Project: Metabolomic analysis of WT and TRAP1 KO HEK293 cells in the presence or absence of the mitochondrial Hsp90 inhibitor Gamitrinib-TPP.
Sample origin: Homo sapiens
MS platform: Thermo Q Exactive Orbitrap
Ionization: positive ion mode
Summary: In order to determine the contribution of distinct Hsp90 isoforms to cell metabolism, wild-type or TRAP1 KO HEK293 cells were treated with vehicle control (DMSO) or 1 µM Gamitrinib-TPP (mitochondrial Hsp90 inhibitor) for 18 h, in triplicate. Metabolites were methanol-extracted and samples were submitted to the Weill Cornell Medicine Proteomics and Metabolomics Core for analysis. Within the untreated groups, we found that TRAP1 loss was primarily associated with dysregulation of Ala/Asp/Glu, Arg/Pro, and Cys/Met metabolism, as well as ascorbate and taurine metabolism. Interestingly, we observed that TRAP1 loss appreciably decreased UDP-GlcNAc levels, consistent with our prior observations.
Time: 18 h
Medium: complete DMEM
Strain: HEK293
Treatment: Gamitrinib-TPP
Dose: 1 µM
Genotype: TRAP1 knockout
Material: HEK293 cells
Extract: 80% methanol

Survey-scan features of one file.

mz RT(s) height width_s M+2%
562.816 784 5.6e4 43 -
460.867 784 4.5e4 49 -
436.879 784 4.3e4 45 -
702.749 784 3.8e4 40 -
698.734 784 3.6e4 43 -
600.756 784 3.6e4 35 -
558.801 784 3.5e4 41 -
464.839 784 2.1e4 40 -
678.759 784 1.8e4 33 -
782.715 784 1.7e4 27 -
804.697 784 1.4e4 13 -
617.827 786 2.5e4 45 -
384.872 786 2.1e4 51 -
778.701 786 1.9e4 32 -
379.916 786 1.4e4 38 -
580.783 787 2.2e4 40 -
632.833 787 1.5e4 23 -
155.107 787 1.5e4 42 -
459.884 787 1.3e4 29 -
338.902 788 8.3e4 49 -
219.005 788 3.6e4 16 -
534.856 788 2.7e4 41 -
237.016 788 2.4e4 14 -
397.145 788 2.0e4 17 -
273.037 790 8.4e4 17 -
145.097 790 2.3e4 319 -
736.719 790 1.9e4 40 -
308.074 790 1.9e4 17 -
359.875 790 1.6e4 33 -
243.074 791 1.2e5 35 -
367.135 791 8.4e4 20 -
256.899 791 3.2e4 51 -
424.156 791 2.6e4 14 -
171.138 791 2.3e4 214 -
169.097 791 1.7e4 183 -
291.047 792 2.9e4 17 -
600.799 792 2.7e4 47 -
174.076 792 2.0e4 30 -
287.069 792 1.7e4 14 -
308.075 792 1.5e4 13 -
